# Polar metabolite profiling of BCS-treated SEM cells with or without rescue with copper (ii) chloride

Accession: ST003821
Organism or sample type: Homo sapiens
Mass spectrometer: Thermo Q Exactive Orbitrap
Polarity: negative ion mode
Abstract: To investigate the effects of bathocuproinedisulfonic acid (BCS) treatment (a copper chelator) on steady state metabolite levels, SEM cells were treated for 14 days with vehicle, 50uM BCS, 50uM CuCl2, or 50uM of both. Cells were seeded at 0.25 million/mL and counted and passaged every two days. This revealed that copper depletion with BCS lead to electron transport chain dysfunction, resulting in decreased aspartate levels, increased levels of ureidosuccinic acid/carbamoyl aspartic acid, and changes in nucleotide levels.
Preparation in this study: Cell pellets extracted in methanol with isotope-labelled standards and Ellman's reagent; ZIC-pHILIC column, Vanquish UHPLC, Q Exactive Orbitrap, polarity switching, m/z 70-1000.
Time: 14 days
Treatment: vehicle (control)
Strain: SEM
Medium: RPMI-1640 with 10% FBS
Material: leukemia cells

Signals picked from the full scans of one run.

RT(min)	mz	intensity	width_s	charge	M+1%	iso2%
6.81	111.994	1.2e5	10	-	-	-
6.81	371.063	1.1e5	4	-	-	-
6.81	200.174	1.0e5	7	-	-	-
6.81	297.883	9.7e4	7	-	-	-
6.84	780.953	9.4e5	38	-	-	-
6.84	394.763	1.9e5	7	-	-	-
6.84	311.995	1.6e5	21	-	-	-
6.84	188.035	1.5e5	10	-	-	-
6.84	122.033	1.3e5	6	-	-	-
6.84	343.072	1.3e5	7	-	-	-
6.84	154.047	1.3e5	10	-	-	-
6.84	199.098	1.3e5	6	-	-	-
6.84	105.019	1.2e5	7	-	-	-
6.84	343.967	1.0e5	9	-	-	-
6.86	277.019	7.8e5	15	-	-	-
6.86	593.978	5.5e5	36	1	30	-
6.86	396.039	3.7e5	10	-	-	-
6.86	715.015	2.5e5	30	-	-	-
6.86	153.990	2.2e5	7	-	-	-
6.86	156.001	2.0e5	15	-	-	-
6.86	484.977	1.6e5	21	-	-	-
6.86	136.040	1.3e5	27	-	-	-
6.88	274.988	2.5e5	30	-	-	-
6.88	317.043	1.5e5	15	-	-	-
6.88	274.973	1.1e5	22	-	-	-
6.89	362.969	6.9e5	24	-	-	-
6.89	246.018	6.1e5	24	-	-	-
6.89	274.997	5.7e5	27	-	-	-
6.89	362.974	5.5e5	31	-	-	-
6.89	278.012	4.6e5	30	-	-	-
6.89	233.015	4.2e5	15	-	-	-
6.89	270.101	3.4e5	49	-	-	-
6.89	203.017	3.3e5	27	-	-	-
6.89	247.011	3.1e5	21	-	-	-
6.89	568.983	2.9e5	28	-	-	-
6.89	699.021	2.8e5	33	-	-	-
6.89	182.989	2.6e5	59	-	-	-
6.89	320.007	2.5e5	13	-	-	-
6.89	122.001	2.5e5	31	-	-	-
6.89	363.173	2.3e5	23	-	-	-
6.89	275.132	2.0e5	28	-	-	-
6.89	459.905	1.8e5	8	-	-	-
6.89	159.066	1.5e5	6	-	-	-
6.89	84.444	1.4e5	10	-	-	-
6.89	180.989	1.3e5	6	-	-	-
6.91	363.184	1.3e5	9	-	-	-
6.91	518.947	1.1e5	18	-	-	-
6.91	770.963	3.0e5	12	-	-	-
6.91	731.002	3.0e5	18	-	-	-
6.91	248.002	2.4e5	24	-	-	-
6.91	394.753	2.0e5	10	-	-	-
6.91	400.949	1.9e5	10	-	-	-
6.91	170.020	1.8e5	6	-	-	-
6.91	95.014	1.7e5	16	-	-	-
6.91	183.103	1.4e5	9	-	-	-
6.91	127.076	9.9e4	7	-	-	-
6.91	292.965	9.7e4	20	-	-	-
6.93	384.975	1.1e6	26	-	-	-
6.93	362.946	4.3e5	17	-	-	-
6.93	293.024	2.3e5	9	-	-	-
6.94	187.022	1.4e6	33	-	-	-
6.94	319.003	1.3e6	35	-	-	-
6.94	80.780	1.2e6	10	-	-	-
6.94	748.981	9.5e5	22	1	34	-
6.94	115.040	6.0e5	127	-	-	-
6.94	123.009	5.8e5	69	-	-	-
6.94	349.014	2.9e5	19	-	-	-
6.94	139.023	2.8e5	43	-	-	-
6.94	220.007	2.7e5	10	-	-	-
6.94	440.970	1.9e5	15	-	-	-
6.94	221.015	1.9e5	15	-	-	-
6.94	303.045	1.6e5	4	-	-	-
6.94	213.982	1.5e5	12	-	-	-
6.94	168.984	1.3e5	12	-	-	-
6.96	110.991	1.8e6	10	-	-	-
6.96	126.986	1.3e6	7	-	-	-
6.96	246.023	8.9e5	31	-	-	-
6.96	316.040	8.6e5	33	-	-	-
6.96	154.981	4.6e5	25	-	-	-
6.96	216.030	3.5e5	30	-	-	-
6.96	80.891	3.4e5	24	-	-	-
6.96	117.034	3.3e5	9	-	-	-
6.96	201.026	3.1e5	18	-	-	-
6.96	80.779	3.1e5	21	-	-	-
6.96	385.979	2.2e5	17	-	-	-
6.96	249.010	2.0e5	12	-	-	-
6.96	90.750	1.9e5	27	-	-	-
6.96	288.034	1.7e5	14	-	-	-
6.96	244.007	1.4e5	9	-	-	-
6.98	261.010	8.8e5	26	-	-	-
6.98	527.024	4.7e5	8	1	18	-
6.98	394.897	1.0e5	6	-	-	-
6.99	214.009	3.0e5	18	-	-	-
6.99	558.993	2.5e5	6	-	-	-
6.99	230.986	2.2e5	16	-	-	-
6.99	188.026	1.9e5	25	-	-	-
6.99	81.002	1.8e5	10	-	-	-
7.01	511.030	1.3e6	6	1	28	-
7.01	555.022	6.2e5	6	-	-	-
7.01	386.973	4.0e5	8	-	-	-
7.01	637.076	3.6e5	6	1	45	-
7.01	291.053	3.2e5	7	-	-	-
7.01	340.991	2.5e5	6	-	-	-
7.01	329.975	2.1e5	3	-	-	-
7.03	368.984	4.2e5	8	-	-	-
7.04	117.019	1.3e6	12	-	-	-
7.04	752.977	8.4e5	7	-	-	-
7.04	750.979	7.6e5	7	-	-	-
7.04	434.128	7.5e5	8	1	8	-
7.04	303.053	7.0e5	6	-	-	-
7.04	247.027	6.6e5	4	-	-	-
7.04	275.057	6.5e5	7	-	-	-
7.04	247.063	6.3e5	6	-	-	-
7.04	392.009	6.1e5	7	-	-	-
7.04	288.975	5.9e5	8	-	-	-
7.04	319.048	5.2e5	7	-	-	-
7.04	232.006	4.9e5	9	-	-	-
7.04	273.061	4.4e5	6	-	-	-
7.04	116.035	4.2e5	15	-	-	-
7.04	257.011	3.9e5	6	-	-	-
7.04	782.950	3.9e5	12	-	-	-
7.04	301.038	3.9e5	3	-	-	-
7.04	540.010	3.7e5	7	-	-	-
7.04	378.988	3.6e5	6	-	-	-
7.04	315.072	2.8e5	9	-	-	-
7.04	201.113	2.6e5	7	-	-	-
7.04	134.049	2.5e5	7	-	-	-
7.04	361.079	2.4e5	17	-	-	-
7.04	211.025	2.3e5	13	-	-	-
7.04	171.066	2.3e5	68	-	-	-
7.04	313.057	2.3e5	10	-	-	-
7.04	318.054	2.2e5	6	-	-	-
7.04	619.064	2.0e5	6	-	-	-
7.04	347.062	2.0e5	9	-	-	-
7.04	239.060	2.0e5	6	-	-	-
7.04	106.996	1.9e5	6	-	-	-
7.04	264.044	1.8e5	12	-	-	-
7.04	397.059	1.7e5	6	-	-	-
7.04	345.028	1.7e5	6	-	-	-
7.04	308.990	1.7e5	13	-	-	-
7.04	376.984	1.7e5	7	-	-	-
7.04	242.067	1.7e5	6	-	-	-
7.04	302.057	1.7e5	5	-	-	-
7.04	458.981	1.6e5	10	-	-	-
7.04	553.004	1.6e5	6	-	-	-
7.04	360.066	1.5e5	13	-	-	-
7.04	541.005	1.5e5	3	-	-	-
7.04	322.980	1.4e5	10	-	-	-
7.04	230.038	1.4e5	10	-	-	-
7.04	405.020	1.4e5	5	-	-	-
7.04	488.990	1.4e5	4	-	-	-
7.04	261.980	1.3e5	27	-	-	-
7.04	363.094	1.3e5	6	-	-	-
7.06	605.036	1.7e6	6	1	25	-
7.06	377.072	5.3e5	9	-	-	-
7.06	243.051	4.3e5	9	-	-	-
7.06	291.008	1.8e5	10	-	-	-
7.06	401.073	1.6e5	9	-	-	-
7.06	447.089	1.4e5	7	-	-	-
7.06	534.994	1.2e5	6	-	-	-
7.06	150.002	1.8e6	9	1	9	-
7.06	101.024	1.7e6	12	-	-	-
7.06	329.052	1.7e6	9	1	15	-
7.06	203.037	1.6e6	6	-	-	-
7.06	121.029	1.6e6	71	-	-	-
7.06	159.011	1.6e6	6	-	-	-
7.06	153.067	1.4e6	9	-	-	-
7.06	163.025	1.1e6	12	-	-	-
7.06	201.041	1.0e6	9	-	-	-
7.06	525.008	8.7e5	7	1	33	61
7.06	231.032	7.4e5	6	-	-	-
7.06	142.015	6.9e5	9	-	-	-
7.06	165.067	6.7e5	7	-	-	-
7.06	83.014	6.1e5	9	-	-	-
7.06	291.036	5.9e5	9	-	-	-
7.06	317.032	5.8e5	6	-	-	-
7.06	85.029	5.0e5	13	-	-	-
7.06	161.046	4.9e5	10	-	-	-
7.06	122.007	4.7e5	9	-	-	-
7.06	91.249	4.4e5	9	-	-	-
7.06	73.029	4.3e5	13	-	-	-
7.06	221.067	4.3e5	7	-	-	-
7.06	215.056	4.3e5	12	-	-	-
7.06	151.051	4.2e5	7	-	-	-
7.06	202.041	3.8e5	6	-	-	-
7.06	174.041	3.6e5	7	-	-	-
7.06	120.038	3.5e5	7	-	-	-
7.06	207.051	3.4e5	18	-	-	-
7.06	299.041	3.3e5	15	-	-	-
7.06	333.027	3.1e5	5	-	-	-
7.06	137.036	3.1e5	12	-	-	-
7.06	139.040	3.0e5	12	-	-	-
7.06	155.046	2.9e5	15	-	-	-
7.06	154.996	2.7e5	9	-	-	-
7.06	240.012	2.7e5	4	-	-	-
7.06	127.040	2.4e5	19	-	-	-
7.06	369.064	2.2e5	5	-	-	-
7.06	329.033	2.2e5	7	-	-	-
7.06	123.056	2.1e5	6	-	-	-
7.06	639.075	2.0e5	7	-	-	-
7.06	183.030	1.8e5	9	-	-	-
7.06	369.046	1.6e5	15	-	-	-
7.06	307.067	1.6e5	9	-	-	-
7.06	309.985	1.5e5	15	-	-	-
7.06	228.052	1.5e5	6	-	-	-
7.06	306.027	1.3e5	6	-	-	-
7.06	256.046	1.1e5	7	-	-	-
7.06	615.023	1.1e5	7	-	-	-
7.08	277.057	7.6e5	10	-	-	-
7.08	292.011	6.2e5	6	-	-	-
7.08	247.046	6.2e5	18	-	-	-
7.08	301.056	4.6e5	10	-	-	-
7.08	297.026	3.0e5	7	-	-	-
7.08	303.072	2.7e5	9	-	-	-
7.09	169.051	1.8e6	10	-	-	-
7.09	317.052	1.8e6	9	-	-	-
7.09	293.051	1.6e6	9	1	17	-
7.09	415.052	1.2e6	7	1	19	-
7.09	205.035	1.2e6	9	-	-	-
7.09	289.056	1.1e6	7	-	-	-
7.09	217.035	1.0e6	10	-	-	-
7.09	359.062	9.3e5	15	-	-	-
7.09	153.056	8.3e5	7	-	-	-
7.09	287.041	6.8e5	22	-	-	-
7.09	289.037	6.6e5	5	-	-	-
7.09	189.041	6.4e5	9	-	-	-
7.09	137.024	6.1e5	9	-	-	-
7.09	187.025	5.9e5	15	-	-	-
7.09	389.073	5.2e5	9	-	-	-
7.09	229.083	5.2e5	7	-	-	-
7.09	71.014	5.1e5	12	-	-	-
7.09	257.030	5.0e5	13	-	-	-
7.09	135.045	4.2e5	10	-	-	-
7.09	331.068	4.1e5	21	-	-	-
7.09	368.010	3.9e5	22	-	-	-
7.09	153.019	3.8e5	13	-	-	-
7.09	177.041	3.6e5	9	-	-	-
7.09	193.035	3.3e5	6	-	-	-
7.09	285.025	3.1e5	4	-	-	-
7.09	248.021	3.1e5	7	-	-	-
7.09	333.083	2.7e5	15	-	-	-
7.09	311.041	2.7e5	14	-	-	-
7.09	114.020	2.6e5	10	-	-	-
7.09	98.025	2.5e5	68	-	-	-
7.09	265.056	2.4e5	4	-	-	-
7.09	331.012	2.4e5	5	-	-	-
7.09	192.051	2.4e5	6	-	-	-
7.09	353.052	2.3e5	6	-	-	-
7.09	275.980	2.3e5	27	-	-	-
7.09	389.013	2.1e5	7	-	-	-
7.09	239.020	2.1e5	13	-	-	-
7.09	452.041	2.0e5	6	-	-	-
7.09	321.046	2.0e5	9	-	-	-
7.09	515.115	1.8e5	4	-	-	-
7.09	185.046	1.8e5	7	-	-	-
7.09	557.020	1.8e5	6	-	-	-
7.09	490.905	1.8e5	4	-	-	-
7.09	560.990	1.8e5	9	-	-	-
7.09	347.043	1.8e5	6	-	-	-
7.09	355.067	1.7e5	4	-	-	-
7.09	325.038	1.7e5	6	-	-	-
7.09	345.046	1.6e5	6	-	-	-
7.09	471.077	1.6e5	6	-	-	-
7.09	343.067	1.6e5	15	-	-	-
7.09	255.062	1.5e5	4	-	-	-
7.09	279.008	1.4e5	4	-	-	-
7.09	349.078	1.4e5	22	-	-	-
7.09	417.230	1.3e5	7	-	-	-
7.09	419.084	1.2e5	6	-	-	-
7.09	421.062	1.0e5	8	-	-	-
7.11	275.040	1.4e6	10	1	16	-
7.11	381.970	6.7e5	9	-	-	-
7.11	359.986	6.3e5	8	-	-	-
7.11	271.046	3.8e5	12	-	-	-
7.11	629.018	3.8e5	7	1	40	-
7.11	516.996	3.3e5	6	-	-	-
7.11	595.976	1.9e5	8	-	-	-
7.11	437.034	1.8e5	8	-	-	-
7.11	398.959	1.7e5	19	-	-	-
7.11	373.078	1.7e5	18	-	-	-
7.11	237.062	1.7e5	21	-	-	-
7.11	405.068	1.6e5	13	-	-	-
7.11	411.037	1.5e5	4	-	-	-
7.11	338.974	1.2e5	10	-	-	-
7.11	231.051	8.8e5	18	-	-	-
7.11	403.052	7.4e5	6	-	-	-
7.11	199.025	6.5e5	21	-	-	-
7.11	213.040	5.1e5	16	-	-	-
7.11	167.035	4.7e5	9	-	-	-
7.11	204.051	4.4e5	6	-	-	-
7.11	125.024	4.4e5	10	-	-	-
7.11	273.073	4.2e5	9	-	-	-
7.11	227.202	4.2e5	60	-	-	-
7.11	111.045	4.2e5	10	-	-	-
7.11	175.025	4.1e5	18	-	-	-
7.11	123.045	3.8e5	9	-	-	-
7.11	171.030	3.6e5	19	-	-	-
7.11	109.029	2.6e5	9	-	-	-
7.11	433.062	2.5e5	9	-	-	-
7.11	109.066	2.4e5	7	-	-	-
7.11	273.025	1.9e5	11	-	-	-
7.11	166.015	1.8e5	59	-	-	-
7.11	273.976	1.7e5	16	-	-	-
7.11	203.056	1.6e5	15	-	-	-
7.11	285.061	1.6e5	4	-	-	-
7.11	274.017	1.6e5	10	-	-	-
7.11	251.004	1.4e5	10	-	-	-
7.11	522.877	1.3e5	4	-	-	-
7.11	393.981	1.2e5	4	-	-	-
7.11	267.051	1.2e5	10	-	-	-
7.11	354.011	1.2e5	16	-	-	-
7.11	277.991	1.1e5	16	-	-	-
7.11	225.040	1.1e5	12	-	-	-
7.11	475.073	9.9e4	4	-	-	-
7.11	335.079	9.6e4	9	-	-	-
7.13	505.060	5.5e5	6	1	26	-
7.13	556.983	3.0e5	7	1	38	-
7.13	395.035	1.4e5	35	-	-	-
7.14	191.020	1.7e6	13	-	-	-
7.14	259.046	1.7e6	19	1	14	-
7.14	323.062	1.7e6	9	1	15	7
7.14	263.997	6.6e5	7	-	-	-
7.14	151.026	4.3e5	6	-	-	-
7.14	316.740	4.1e5	4	-	-	-
7.14	387.821	3.9e5	9	-	-	-
7.14	548.967	3.4e5	6	-	-	-
7.14	501.089	2.9e5	7	-	-	-
7.14	637.010	2.8e5	6	1	30	-
7.14	472.020	2.3e5	7	-	-	-
7.14	371.063	2.2e5	21	-	-	-
7.14	577.060	2.2e5	11	-	-	-
7.14	323.040	2.2e5	8	-	-	-
7.14	309.083	2.1e5	8	-	-	-
7.14	243.062	2.1e5	9	-	-	-
7.14	253.035	1.7e5	15	-	-	-
7.14	112.986	1.7e5	6	-	-	-
7.14	318.738	1.7e5	6	-	-	-
7.14	394.756	1.7e5	7	-	-	-
7.14	424.579	1.3e5	13	-	-	-
7.14	237.004	1.2e5	10	-	-	-
7.14	315.036	1.2e5	19	-	-	-
7.15	245.030	4.6e5	12	-	-	-
7.15	263.018	3.6e5	7	-	-	-
7.15	658.991	2.5e5	7	1	33	-
7.15	321.019	2.5e5	9	-	-	-
7.15	593.054	1.1e5	7	-	-	-
7.16	183.000	6.5e5	31	-	-	-
7.16	338.015	3.4e5	11	-	-	-
7.16	215.067	2.4e5	10	-	-	-
7.16	586.993	2.2e5	8	-	-	-
7.16	389.819	1.6e5	8	-	-	-
7.16	274.057	1.6e5	10	-	-	-
7.16	357.046	1.4e5	4	-	-	-
7.16	429.068	1.2e5	6	-	-	-
7.16	151.981	1.2e5	31	-	-	-
7.16	361.042	1.2e5	7	-	-	-
7.16	680.976	1.1e5	6	-	-	-
7.18	294.994	1.1e5	7	-	-	-
7.18	394.896	1.1e5	7	-	-	-
7.18	327.960	6.5e5	7	1	8	10
7.18	394.938	4.2e5	15	-	-	-
7.18	319.067	3.6e5	16	-	-	-
7.18	169.016	3.4e5	61	-	-	-
7.18	143.035	2.4e5	12	-	-	-
7.18	157.051	2.4e5	28	-	-	-
7.18	158.127	2.0e5	59	-	-	-
7.18	169.087	2.0e5	55	-	-	-
7.18	237.487	1.9e5	11	-	-	-
7.18	303.975	1.8e5	21	-	-	-
7.18	230.986	1.7e5	52	-	-	-
7.18	252.486	1.5e5	11	-	-	-
7.18	141.092	1.0e5	9	-	-	-
7.20	274.481	4.6e5	12	-	-	-
7.20	283.046	2.0e5	14	-	-	-
7.20	286.920	1.5e5	25	-	-	-
7.21	296.476	7.2e5	13	2	29	-
7.21	215.020	5.9e5	12	-	-	-
7.21	791.946	4.5e5	30	1	75	-
7.21	391.089	3.6e5	12	1	19	-
7.21	394.944	3.1e5	13	-	-	-
7.21	113.024	2.7e5	22	-	-	-
7.21	135.971	1.8e5	19	-	-	-
7.21	183.012	1.8e5	56	-	-	-
7.21	428.934	1.4e5	18	-	-	-
7.21	427.940	1.4e5	47	-	-	-
7.21	258.062	1.4e5	17	-	-	-
7.21	701.028	1.4e5	12	-	-	-
7.21	221.030	1.2e5	6	-	-	-
7.21	154.996	1.2e5	6	-	-	-
7.21	173.046	1.0e5	6	-	-	-
7.21	113.061	1.0e5	10	-	-	-
7.23	219.051	6.2e5	13	-	-	-
7.23	139.999	4.0e5	9	-	-	-
7.23	337.022	3.6e5	64	-	-	-
7.23	122.025	2.3e5	59	-	-	-
7.23	304.039	1.9e5	13	-	-	-
7.23	243.023	1.8e5	10	-	-	-
7.23	163.061	1.7e5	22	-	-	-
7.23	297.474	1.5e5	6	-	-	-
7.23	394.752	1.5e5	9	-	-	-
